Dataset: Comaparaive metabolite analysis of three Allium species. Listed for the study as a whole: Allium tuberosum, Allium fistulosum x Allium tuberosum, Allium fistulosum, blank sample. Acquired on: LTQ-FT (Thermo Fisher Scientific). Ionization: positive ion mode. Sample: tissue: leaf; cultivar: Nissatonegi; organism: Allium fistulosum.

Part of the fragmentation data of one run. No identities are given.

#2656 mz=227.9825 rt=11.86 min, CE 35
186.9164 = 100; 182.0408 = 16; 210.0322 = 10; 165.9532 = 6; 218.9892 = 5; 112.0934 = 5; 204.9784 = 5

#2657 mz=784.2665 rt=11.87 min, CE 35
665.0475 = 100; 766.2811 = 30; 767.1324 = 29; 737.7582 = 20; 505.1360 = 20; 325.0648 = 17; 748.0787 = 13; 580.3190 = 12; 489.2565 = 9; 420.0023 = 8; 441.8683 = 7; 708.3387 = 7

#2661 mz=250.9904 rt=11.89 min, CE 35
234.9821 = 100; 232.9364 = 55; 222.8864 = 10; 209.9794 = 8; 174.0994 = 7; 209.0396 = 7; 180.1175 = 6; 205.0827 = 6

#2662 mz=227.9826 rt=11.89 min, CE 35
186.9177 = 100; 181.9648 = 21; 166.0747 = 8; 210.2669 = 7; 184.0806 = 7; 200.0694 = 6

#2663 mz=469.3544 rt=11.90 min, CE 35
427.7831 = 100; 423.0773 = 75; 452.0792 = 71; 450.8233 = 52; 424.1555 = 45; 454.0778 = 40; 333.9825 = 34; 457.8811 = 32; 382.2951 = 31; 453.2784 = 28; 334.8650 = 26; 339.8258 = 26; 426.1526 = 25; 156.1754 = 24; 455.2929 = 23; 461.8198 = 22; 446.9625 = 21; 433.0620 = 20; 445.8564 = 20; 399.0370 = 17; 326.6823 = 16; 380.4401 = 15; 353.0714 = 14; 377.9595 = 13; 336.6588 = 13; 448.7716 = 12; 175.0782 = 11; 381.3051 = 11; 425.0662 = 11; 407.3640 = 11; 416.9007 = 11; 357.8869 = 10; 402.2532 = 10; 383.9635 = 10; 415.9658 = 10; 363.8352 = 9

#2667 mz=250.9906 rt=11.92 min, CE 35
234.9067 = 100; 232.9234 = 66; 209.9926 = 14; 209.0524 = 8; 223.0856 = 7; 205.0116 = 6; 174.1287 = 5; 180.2255 = 5; 207.0691 = 5; 236.0177 = 5; 243.2255 = 4

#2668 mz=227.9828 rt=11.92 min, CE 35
186.9420 = 100; 182.0408 = 14; 210.0610 = 8; 165.9513 = 7; 207.0839 = 4

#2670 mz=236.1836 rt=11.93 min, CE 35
166.1116 = 100; 151.1646 = 8; 221.1418 = 4

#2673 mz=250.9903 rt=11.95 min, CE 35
234.8996 = 100; 232.9405 = 58; 210.0173 = 16; 223.0357 = 10; 204.9848 = 9; 174.1230 = 9; 208.9725 = 7; 180.1807 = 5

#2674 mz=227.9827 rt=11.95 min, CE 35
187.0325 = 100; 182.0398 = 18; 210.0210 = 13; 166.0367 = 7; 204.9816 = 6

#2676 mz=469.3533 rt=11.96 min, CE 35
453.0161 = 100; 450.9853 = 94; 427.6796 = 89; 424.0637 = 88; 423.2899 = 74; 445.6733 = 68; 453.9316 = 58; 455.0370 = 51; 352.1096 = 31; 425.0449 = 28; 339.2173 = 27; 428.3122 = 26; 409.9085 = 24; 411.0538 = 22; 379.1764 = 22; 314.1409 = 21; 319.1838 = 20; 438.8878 = 20; 406.9666 = 18; 335.1245 = 18; 353.1878 = 18; 261.7815 = 16; 451.6859 = 15; 409.2064 = 15; 465.7751 = 15; 376.8037 = 14; 384.1682 = 14; 399.0062 = 14; 283.2525 = 13; 440.7889 = 13; 365.9832 = 12; 370.7030 = 12; 337.1099 = 12; 269.3371 = 12; 321.0518 = 12; 379.9521 = 11

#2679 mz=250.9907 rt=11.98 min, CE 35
234.9371 = 100; 232.9170 = 49; 209.9805 = 14; 223.0018 = 13; 208.7873 = 10; 174.1316 = 8; 205.0403 = 8; 180.0885 = 7; 243.1293 = 6

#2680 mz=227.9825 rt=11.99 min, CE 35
186.9337 = 100; 209.8578 = 15; 182.1299 = 13; 166.0889 = 11; 205.2182 = 7; 206.9328 = 6; 200.1501 = 4

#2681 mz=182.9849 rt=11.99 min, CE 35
141.9867 = 100; 166.0705 = 58; 165.0733 = 57; 136.1037 = 14; 137.1073 = 13

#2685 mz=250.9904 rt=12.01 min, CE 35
234.9269 = 100; 233.0538 = 52; 209.9626 = 17; 223.0783 = 9; 208.9735 = 8; 207.1405 = 6; 174.0899 = 6; 235.9682 = 5; 173.1206 = 5; 180.1284 = 4; 204.9974 = 4

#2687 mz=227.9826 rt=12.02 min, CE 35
186.9224 = 100; 181.9132 = 31; 210.0509 = 26; 166.0557 = 18; 204.9814 = 8; 200.2095 = 6; 155.9954 = 6; 207.1166 = 5; 102.1329 = 5; 88.1102 = 5; 209.1279 = 5

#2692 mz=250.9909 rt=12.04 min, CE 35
234.9241 = 100; 233.1096 = 40; 209.9086 = 12; 174.1024 = 10; 208.8310 = 9; 222.9687 = 9; 243.2710 = 7; 207.1572 = 6; 173.2232 = 5; 204.8618 = 5; 180.1222 = 5

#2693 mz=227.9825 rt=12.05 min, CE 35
186.8900 = 100; 182.0178 = 18; 210.1848 = 15; 165.8272 = 10; 200.2075 = 8; 204.8689 = 7; 184.1193 = 6; 218.8703 = 5; 209.2142 = 5

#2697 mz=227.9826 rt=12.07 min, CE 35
187.0461 = 100; 210.1717 = 18; 182.0851 = 16; 166.0790 = 9; 184.1066 = 8; 204.9292 = 7

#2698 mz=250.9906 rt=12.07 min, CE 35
234.9359 = 100; 233.0539 = 45; 209.9591 = 16; 204.9862 = 10; 209.0645 = 9; 222.8199 = 9; 136.0373 = 6; 174.0989 = 6; 207.0819 = 6; 173.0402 = 5

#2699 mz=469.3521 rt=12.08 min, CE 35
382.9384 = 100; 424.1618 = 31; 381.7909 = 30; 423.0815 = 30; 261.9955 = 29; 450.9850 = 21; 427.8902 = 13; 365.9901 = 12; 451.9153 = 9; 348.9280 = 7; 383.9814 = 7; 438.0086 = 6; 453.9403 = 6; 453.0207 = 6; 307.1829 = 6; 445.8117 = 5; 455.0509 = 5; 310.2825 = 5; 424.9315 = 4; 441.3375 = 4

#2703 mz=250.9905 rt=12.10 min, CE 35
234.8981 = 100; 232.8511 = 49; 209.8994 = 12; 208.9919 = 9; 180.0012 = 7; 222.9441 = 6; 136.1660 = 6; 205.2364 = 4

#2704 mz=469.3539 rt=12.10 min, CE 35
383.0385 = 100; 450.9050 = 44; 423.9778 = 40; 381.8184 = 39; 427.8681 = 36; 452.8807 = 34; 453.9947 = 32; 288.8583 = 21; 393.7402 = 18; 423.1130 = 18; 451.7071 = 18; 379.0986 = 16; 218.1670 = 15; 407.1479 = 15; 262.0127 = 15; 334.8557 = 12; 377.1928 = 12; 379.8738 = 11; 425.3694 = 10; 459.7554 = 10; 418.6899 = 10; 395.2670 = 10; 397.8976 = 10; 442.0409 = 9; 352.0303 = 8; 393.0464 = 8; 321.3284 = 8; 401.8853 = 8; 367.7003 = 7; 365.8825 = 7; 244.2261 = 6; 353.1194 = 6; 422.4821 = 6; 311.6924 = 6; 336.1588 = 5; 445.0565 = 5

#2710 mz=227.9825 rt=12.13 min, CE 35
187.0246 = 100; 181.9495 = 15; 210.0875 = 13; 166.0889 = 9; 209.2080 = 5; 205.0842 = 4

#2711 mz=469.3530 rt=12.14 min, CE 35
427.9225 = 100; 422.9766 = 94; 450.9223 = 48; 453.9108 = 43; 423.9996 = 36; 455.0096 = 35; 338.1284 = 35; 306.9470 = 32; 331.0150 = 27; 377.0732 = 26; 402.7583 = 25; 452.9396 = 21; 383.1328 = 19; 262.0212 = 16; 436.1712 = 16; 340.3338 = 16; 410.4015 = 15; 334.2870 = 14; 299.2773 = 14; 394.1222 = 14; 396.0897 = 14; 379.7942 = 12; 452.1127 = 11; 401.9923 = 11; 460.2704 = 11; 378.1046 = 11; 359.1140 = 10; 378.9265 = 10; 408.4186 = 9; 364.9377 = 9; 461.4433 = 9; 381.0633 = 9; 426.7360 = 9; 412.0915 = 9; 373.1740 = 8; 336.0421 = 8

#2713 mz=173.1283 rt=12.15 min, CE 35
132.0132 = 100; 155.1022 = 31; 152.0603 = 28; 126.9875 = 25; 143.0663 = 19; 160.8481 = 17; 117.0090 = 11; 99.0699 = 8; 163.8700 = 7; 156.1754 = 5

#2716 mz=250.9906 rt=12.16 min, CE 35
234.9606 = 100; 232.9943 = 49; 209.0948 = 11; 222.8308 = 8; 205.0424 = 6; 210.0748 = 6; 243.2537 = 5; 180.1037 = 4; 166.0916 = 4

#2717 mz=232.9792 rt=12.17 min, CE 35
191.8790 = 100; 209.8129 = 14; 217.9865 = 12

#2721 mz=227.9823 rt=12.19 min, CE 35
186.8963 = 100; 181.9264 = 22; 166.0672 = 13; 207.0746 = 10; 183.9702 = 8; 200.2086 = 7; 204.9303 = 6; 211.1683 = 5; 144.1852 = 4

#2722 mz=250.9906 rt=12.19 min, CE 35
234.9649 = 100; 232.9466 = 42; 208.9259 = 9; 209.9132 = 8; 174.1415 = 6; 223.0814 = 6; 205.0680 = 5; 243.1757 = 5; 180.1774 = 4

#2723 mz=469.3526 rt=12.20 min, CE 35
424.1137 = 100; 422.9300 = 99; 454.0867 = 69; 427.6592 = 66; 453.0468 = 65; 451.1688 = 58; 377.1712 = 56; 441.9343 = 53; 335.0338 = 51; 332.8912 = 47; 351.0328 = 36; 395.1046 = 24; 351.7269 = 23; 353.0736 = 22; 355.9438 = 18; 408.9958 = 18; 306.2774 = 17; 410.9612 = 16; 403.0985 = 16; 428.4619 = 16; 256.0152 = 15; 440.9212 = 15; 438.7120 = 14; 460.4171 = 14; 324.8784 = 13; 322.3773 = 13; 454.8333 = 12; 378.9425 = 12; 348.7838 = 12; 381.3794 = 11; 338.3305 = 11; 365.9053 = 10; 396.0531 = 10; 403.8248 = 9; 214.8635 = 8; 452.0377 = 8

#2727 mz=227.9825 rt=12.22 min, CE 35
187.0303 = 100; 181.9716 = 20; 210.1356 = 11; 166.0833 = 9; 205.0096 = 8; 218.8286 = 5; 184.0708 = 5; 207.0529 = 5

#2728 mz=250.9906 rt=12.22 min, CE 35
234.9640 = 100; 233.0174 = 46; 222.9103 = 11; 208.8844 = 9; 210.0827 = 9; 205.0834 = 9; 180.2180 = 7; 243.2571 = 6; 173.9896 = 6; 136.1396 = 5; 206.8454 = 5

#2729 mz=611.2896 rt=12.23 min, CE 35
398.2675 = 100; 449.2501 = 94; 397.3048 = 49; 448.3726 = 46; 578.2607 = 32; 450.2413 = 26; 399.2725 = 18; 437.2350 = 16; 195.0559 = 14; 366.2438 = 13; 369.2672 = 12; 579.3737 = 11; 436.1967 = 7; 196.1565 = 7; 368.3792 = 6; 365.1581 = 6; 236.2371 = 4

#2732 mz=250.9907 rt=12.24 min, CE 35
234.8813 = 100; 232.8835 = 55; 136.1287 = 10; 209.0488 = 10; 210.0221 = 9; 223.0298 = 7; 207.0582 = 6; 174.1854 = 6; 205.0143 = 5

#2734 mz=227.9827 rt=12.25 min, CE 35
186.9059 = 100; 181.9917 = 26; 210.1744 = 10; 204.8447 = 9; 184.0328 = 7; 166.0607 = 6; 207.2019 = 6; 211.0106 = 4

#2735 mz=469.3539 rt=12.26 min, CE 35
422.9859 = 100; 424.1730 = 42; 350.9118 = 35; 335.1258 = 18; 453.8717 = 17; 450.8344 = 12; 428.0557 = 11; 454.9692 = 10; 442.0223 = 10; 452.9536 = 8; 379.9696 = 7; 377.3301 = 6; 215.0770 = 5; 370.9383 = 5; 428.8964 = 4; 382.0749 = 4

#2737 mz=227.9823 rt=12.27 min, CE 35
186.9315 = 100; 182.0545 = 16; 166.0834 = 16; 207.1486 = 15; 210.1947 = 14; 205.0528 = 10; 211.0629 = 7; 155.9592 = 6; 184.0304 = 5; 212.0269 = 5; 216.0759 = 5; 180.1803 = 4

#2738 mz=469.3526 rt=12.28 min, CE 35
422.9982 = 100; 351.0332 = 38; 427.9408 = 37; 453.1534 = 37; 450.8484 = 29; 423.9870 = 28; 307.1305 = 24; 377.0285 = 17; 442.0262 = 15; 453.9181 = 14; 334.9058 = 13; 338.1648 = 10; 451.5349 = 9; 441.2175 = 8; 381.8786 = 8; 413.7258 = 8; 379.3292 = 7; 240.9664 = 7; 397.9974 = 6; 341.1883 = 6; 306.2979 = 5; 340.0090 = 5; 312.0469 = 5; 351.9374 = 5; 290.0977 = 5; 454.8172 = 4; 393.8196 = 4

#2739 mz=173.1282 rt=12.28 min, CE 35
132.0017 = 100; 143.0782 = 21; 155.0107 = 20; 127.0332 = 17; 131.0988 = 16; 144.9781 = 15; 129.0274 = 7; 99.0958 = 6; 160.8887 = 5
